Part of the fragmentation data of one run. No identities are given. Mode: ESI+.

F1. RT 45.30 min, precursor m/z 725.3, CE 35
m/z (Th): 315.1 355.1 371.2 633.2 649.2 651.1 669.1 689.3 707.1
norm. int.: 5 3 5 10 10 100 83 11 70

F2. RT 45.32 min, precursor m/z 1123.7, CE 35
m/z (Th): 994.6 1037.7 1065.7 1066.6 1095.6 1105.7
norm. int.: 8 4 100 3 4 25

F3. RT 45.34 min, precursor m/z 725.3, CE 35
m/z (Th): 315.1 371.1 633.2 649.3 651.2 668.5 669.1 689.3 707.2
norm. int.: 4 5 10 9 100 8 73 9 64

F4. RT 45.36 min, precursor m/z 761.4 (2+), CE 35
m/z (Th): 423.4 453.2 469.2 549.3 581.3 687.2 703.3 705.2 725.2 743.2
norm. int.: 17 39 37 32 12 12 17 34 15 100

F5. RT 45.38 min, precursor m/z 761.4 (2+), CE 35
m/z (Th): 453.3 549.4 581.3 599.2 617.4 687.3 705.2 725.0 742.8 743.5
norm. int.: 93 77 24 37 29 27 50 24 45 100

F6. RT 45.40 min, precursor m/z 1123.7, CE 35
m/z (Th): 994.6 1037.6 1065.6 1066.7 1095.6 1105.7
norm. int.: 7 4 100 3 4 24

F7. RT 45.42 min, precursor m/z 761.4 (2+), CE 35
m/z (Th): 423.2 453.3 469.2 549.3 599.4 617.2 687.2 704.5 705.3 743.2
norm. int.: 13 76 29 73 14 12 15 11 21 100

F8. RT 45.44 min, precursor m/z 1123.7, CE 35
m/z (Th): 994.6 1037.6 1065.6 1066.6 1095.7 1105.7
norm. int.: 7 4 100 4 3 24

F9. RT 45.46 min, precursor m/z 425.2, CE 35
m/z (Th): 297.1 351.2 353.1 369.1 407.2
norm. int.: 6 5 3 20 100

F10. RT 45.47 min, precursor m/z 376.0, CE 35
m/z (Th): 307.9
norm. int.: 100

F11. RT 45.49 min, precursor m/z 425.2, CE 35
m/z (Th): 297.1 351.2 369.1 407.2
norm. int.: 5 4 17 100

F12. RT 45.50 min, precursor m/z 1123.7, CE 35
m/z (Th): 994.6 1037.6 1065.6 1066.6 1095.6 1105.6
norm. int.: 7 4 100 3 4 25

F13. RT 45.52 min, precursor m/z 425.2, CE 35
m/z (Th): 297.2 351.2 353.2 369.1 407.2
norm. int.: 9 8 4 28 100

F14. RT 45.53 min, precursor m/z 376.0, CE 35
m/z (Th): 308.0
norm. int.: 100

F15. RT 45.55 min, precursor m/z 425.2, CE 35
m/z (Th): 297.1 351.2 353.1 369.1 407.2
norm. int.: 10 7 4 31 100

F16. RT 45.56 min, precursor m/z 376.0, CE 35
m/z (Th): 308.0
norm. int.: 100

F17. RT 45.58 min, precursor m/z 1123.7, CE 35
m/z (Th): 994.6 1037.6 1065.6 1095.6 1105.7
norm. int.: 8 4 100 4 24

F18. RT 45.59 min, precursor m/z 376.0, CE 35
m/z (Th): 308.0
norm. int.: 100

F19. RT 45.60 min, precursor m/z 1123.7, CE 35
m/z (Th): 994.6 1037.6 1065.6 1095.7 1105.7
norm. int.: 8 4 100 3 25

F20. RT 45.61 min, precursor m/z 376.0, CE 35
m/z (Th): 308.0
norm. int.: 100

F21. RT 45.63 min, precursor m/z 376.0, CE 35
m/z (Th): 308.0
norm. int.: 100

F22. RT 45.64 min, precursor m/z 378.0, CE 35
m/z (Th): 310.0
norm. int.: 100

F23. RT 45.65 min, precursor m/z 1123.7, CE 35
m/z (Th): 994.6 1037.6 1065.6 1066.7 1095.6 1105.6
norm. int.: 7 4 100 3 4 23

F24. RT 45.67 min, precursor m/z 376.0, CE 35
m/z (Th): 308.0
norm. int.: 100

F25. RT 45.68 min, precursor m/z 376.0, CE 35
m/z (Th): 308.0
norm. int.: 100

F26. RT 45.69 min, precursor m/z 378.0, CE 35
m/z (Th): 310.0
norm. int.: 100

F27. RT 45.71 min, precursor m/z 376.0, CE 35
m/z (Th): 308.0
norm. int.: 100

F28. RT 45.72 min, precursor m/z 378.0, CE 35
m/z (Th): 310.0
norm. int.: 100

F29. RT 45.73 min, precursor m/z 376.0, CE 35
m/z (Th): 308.0
norm. int.: 100

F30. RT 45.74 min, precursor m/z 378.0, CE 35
m/z (Th): 310.0
norm. int.: 100

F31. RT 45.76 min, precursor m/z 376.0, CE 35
m/z (Th): 308.0
norm. int.: 100

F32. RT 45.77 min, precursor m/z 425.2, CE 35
m/z (Th): 369.1
norm. int.: 100

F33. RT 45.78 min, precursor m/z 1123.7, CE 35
m/z (Th): 994.6 1037.6 1065.6 1095.8 1105.6
norm. int.: 7 4 100 3 25

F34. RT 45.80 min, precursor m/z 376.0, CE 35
m/z (Th): 308.0
norm. int.: 100

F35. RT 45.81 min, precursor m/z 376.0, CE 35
m/z (Th): 308.0
norm. int.: 100

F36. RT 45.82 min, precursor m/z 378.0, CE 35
m/z (Th): 310.0
norm. int.: 100

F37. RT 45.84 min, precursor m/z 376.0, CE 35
m/z (Th): 308.0
norm. int.: 100

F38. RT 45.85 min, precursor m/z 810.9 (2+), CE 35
m/z (Th): 666.1 680.1 722.7 736.6 737.4 787.9 788.6 1065.5 1164.5 1165.5
norm. int.: 14 57 12 100 10 11 11 9 18 9

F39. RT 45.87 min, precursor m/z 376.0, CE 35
m/z (Th): 308.0
norm. int.: 100

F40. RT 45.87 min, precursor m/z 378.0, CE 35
m/z (Th): 310.0
norm. int.: 100

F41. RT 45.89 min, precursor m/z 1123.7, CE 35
m/z (Th): 994.6 1037.6 1065.6 1066.6 1095.6 1105.7
norm. int.: 6 4 100 3 3 24

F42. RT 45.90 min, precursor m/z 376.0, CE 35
m/z (Th): 308.0
norm. int.: 100

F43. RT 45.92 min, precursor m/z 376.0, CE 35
m/z (Th): 308.0
norm. int.: 100

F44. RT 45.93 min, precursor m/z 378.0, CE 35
m/z (Th): 310.0
norm. int.: 100

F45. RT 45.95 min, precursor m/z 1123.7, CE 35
m/z (Th): 994.6 1037.6 1065.6 1066.6 1095.7 1105.7
norm. int.: 8 4 100 4 3 25

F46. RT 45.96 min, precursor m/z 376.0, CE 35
m/z (Th): 308.0
norm. int.: 100

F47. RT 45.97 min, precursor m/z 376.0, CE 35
m/z (Th): 308.0
norm. int.: 100

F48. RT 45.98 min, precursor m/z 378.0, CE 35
m/z (Th): 310.0
norm. int.: 100

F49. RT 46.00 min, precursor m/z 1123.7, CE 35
m/z (Th): 994.6 1037.6 1065.6 1095.7 1105.6
norm. int.: 8 4 100 3 24

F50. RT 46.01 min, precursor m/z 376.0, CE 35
m/z (Th): 308.0
norm. int.: 100

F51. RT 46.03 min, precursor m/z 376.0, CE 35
m/z (Th): 308.0
norm. int.: 100

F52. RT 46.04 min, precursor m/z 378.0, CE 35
m/z (Th): 310.0
norm. int.: 100

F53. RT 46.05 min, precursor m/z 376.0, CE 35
m/z (Th): 308.0
norm. int.: 100

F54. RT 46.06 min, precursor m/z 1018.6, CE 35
m/z (Th): 369.4 413.7 455.4 496.5 593.2 625.4 711.4 762.2 887.9 905.5
norm. int.: 19 22 54 22 18 22 100 24 26 32

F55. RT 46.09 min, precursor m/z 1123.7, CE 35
m/z (Th): 994.6 1037.6 1065.6 1095.7 1105.7
norm. int.: 7 4 100 4 24

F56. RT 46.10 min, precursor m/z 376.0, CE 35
m/z (Th): 308.0
norm. int.: 100

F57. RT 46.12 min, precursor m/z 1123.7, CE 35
m/z (Th): 994.6 1037.6 1065.6 1066.7 1095.6 1105.7
norm. int.: 8 4 100 4 3 24

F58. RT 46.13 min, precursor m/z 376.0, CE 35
m/z (Th): 308.0
norm. int.: 100

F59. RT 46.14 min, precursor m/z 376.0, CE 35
m/z (Th): 308.0
norm. int.: 100

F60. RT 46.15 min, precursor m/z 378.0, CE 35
m/z (Th): 310.0
norm. int.: 100

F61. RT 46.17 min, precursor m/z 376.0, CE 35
m/z (Th): 308.0
norm. int.: 100

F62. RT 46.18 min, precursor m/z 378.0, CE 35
m/z (Th): 310.0
norm. int.: 100

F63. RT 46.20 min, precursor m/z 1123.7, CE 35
m/z (Th): 994.6 1037.6 1065.6 1095.6 1105.7
norm. int.: 7 4 100 4 24

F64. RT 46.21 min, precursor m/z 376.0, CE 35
m/z (Th): 308.0
norm. int.: 100

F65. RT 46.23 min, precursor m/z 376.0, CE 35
m/z (Th): 308.0
norm. int.: 100

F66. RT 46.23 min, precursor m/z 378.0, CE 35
m/z (Th): 310.0
norm. int.: 100

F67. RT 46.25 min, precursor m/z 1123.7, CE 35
m/z (Th): 994.6 1037.6 1065.6 1095.6 1105.7
norm. int.: 7 4 100 4 25

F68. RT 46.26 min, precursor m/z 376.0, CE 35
m/z (Th): 307.9
norm. int.: 100

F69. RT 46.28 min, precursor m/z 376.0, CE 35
m/z (Th): 308.0
norm. int.: 100

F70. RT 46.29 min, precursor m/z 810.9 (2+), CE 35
m/z (Th): 679.9 680.5 722.4 723.1 736.4 737.0 787.9 788.5 1164.5 1165.6
norm. int.: 50 34 14 13 100 71 18 14 28 16

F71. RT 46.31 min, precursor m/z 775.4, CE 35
m/z (Th): 465.3 551.3 677.4 689.4 757.4
norm. int.: 11 13 4 100 20

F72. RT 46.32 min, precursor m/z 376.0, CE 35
m/z (Th): 308.0
norm. int.: 100

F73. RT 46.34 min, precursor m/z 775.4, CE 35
m/z (Th): 465.3 551.3 677.4 689.4 757.4
norm. int.: 10 13 4 100 19

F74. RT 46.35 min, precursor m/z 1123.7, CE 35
m/z (Th): 994.6 1037.6 1065.6 1095.6 1105.6
norm. int.: 8 4 100 4 26

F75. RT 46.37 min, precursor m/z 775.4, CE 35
m/z (Th): 465.3 551.3 677.4 689.3 757.4
norm. int.: 10 13 4 100 19

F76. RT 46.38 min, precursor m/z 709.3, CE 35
m/z (Th): 299.1 355.2 617.2 633.2 635.1 653.1 673.2 691.2
norm. int.: 3 4 9 13 100 69 4 52

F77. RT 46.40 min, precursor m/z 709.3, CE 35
m/z (Th): 299.2 355.2 617.3 633.2 635.1 653.1 673.2 691.3
norm. int.: 3 4 9 13 100 67 4 56

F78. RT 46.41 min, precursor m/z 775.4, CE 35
m/z (Th): 465.3 551.3 677.4 689.3 757.4
norm. int.: 11 12 4 100 19

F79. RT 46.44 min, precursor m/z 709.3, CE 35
m/z (Th): 355.2 617.2 633.3 635.1 653.1 691.2
norm. int.: 4 9 14 100 70 51

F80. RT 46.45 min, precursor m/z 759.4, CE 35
m/z (Th): 465.3 535.3 689.4
norm. int.: 76 100 9

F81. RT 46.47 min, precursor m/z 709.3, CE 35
m/z (Th): 299.1 355.2 577.2 617.3 633.2 635.1 653.1 691.1
norm. int.: 4 4 3 8 13 100 69 53

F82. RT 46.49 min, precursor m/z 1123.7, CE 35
m/z (Th): 994.6 1037.7 1065.6 1066.6 1095.7 1105.6
norm. int.: 7 4 100 4 3 25

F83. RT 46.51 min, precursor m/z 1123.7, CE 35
m/z (Th): 994.6 1037.6 1065.6 1066.6 1095.7 1105.6
norm. int.: 7 4 100 3 4 24

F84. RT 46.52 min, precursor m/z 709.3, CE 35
m/z (Th): 355.2 617.2 633.3 635.2 653.1 691.2
norm. int.: 3 7 12 100 67 48

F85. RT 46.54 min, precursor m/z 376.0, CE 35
m/z (Th): 308.0
norm. int.: 100

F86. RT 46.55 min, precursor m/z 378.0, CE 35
m/z (Th): 310.0
norm. int.: 100

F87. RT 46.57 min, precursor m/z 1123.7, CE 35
m/z (Th): 994.6 1037.6 1065.6 1066.6 1095.7 1105.7
norm. int.: 7 4 100 3 3 24

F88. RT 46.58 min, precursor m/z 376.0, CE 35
m/z (Th): 308.0
norm. int.: 100

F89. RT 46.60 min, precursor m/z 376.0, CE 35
m/z (Th): 308.0
norm. int.: 100

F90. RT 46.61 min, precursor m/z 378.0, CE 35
m/z (Th): 310.0
norm. int.: 100

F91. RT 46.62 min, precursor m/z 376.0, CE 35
m/z (Th): 308.0
norm. int.: 100

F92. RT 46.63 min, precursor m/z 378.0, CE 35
m/z (Th): 310.0
norm. int.: 100

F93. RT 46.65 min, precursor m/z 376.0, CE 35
m/z (Th): 308.0
norm. int.: 100

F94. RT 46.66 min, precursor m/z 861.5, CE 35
m/z (Th): 549.3 550.3 551.3 552.3 695.5 763.5 775.5 843.4
norm. int.: 4 5 26 6 5 6 100 28

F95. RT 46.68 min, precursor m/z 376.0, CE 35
m/z (Th): 308.0
norm. int.: 100

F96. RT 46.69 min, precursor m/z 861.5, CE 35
m/z (Th): 549.3 550.3 551.3 552.3 677.4 695.4 763.5 775.4 843.5
norm. int.: 5 8 29 9 3 8 6 100 27

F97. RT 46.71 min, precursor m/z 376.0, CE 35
m/z (Th): 308.0
norm. int.: 100

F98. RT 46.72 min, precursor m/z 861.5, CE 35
m/z (Th): 535.2 549.3 550.4 551.3 552.3 695.5 763.5 775.4 842.8 843.5
norm. int.: 4 5 6 26 8 10 6 100 5 25

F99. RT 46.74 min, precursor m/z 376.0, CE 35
m/z (Th): 308.0
norm. int.: 100

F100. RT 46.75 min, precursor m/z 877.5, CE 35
m/z (Th): 693.4 773.4 791.3 859.6
norm. int.: 4 5 100 14

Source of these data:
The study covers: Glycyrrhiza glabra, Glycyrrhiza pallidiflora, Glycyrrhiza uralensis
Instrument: LTQ-FT (Thermo Fisher Scientific)
Sample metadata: organism: Glycyrrhiza pallidiflora; tissue: leaf; isolate: KDRI2022_SE34_GP0001
Data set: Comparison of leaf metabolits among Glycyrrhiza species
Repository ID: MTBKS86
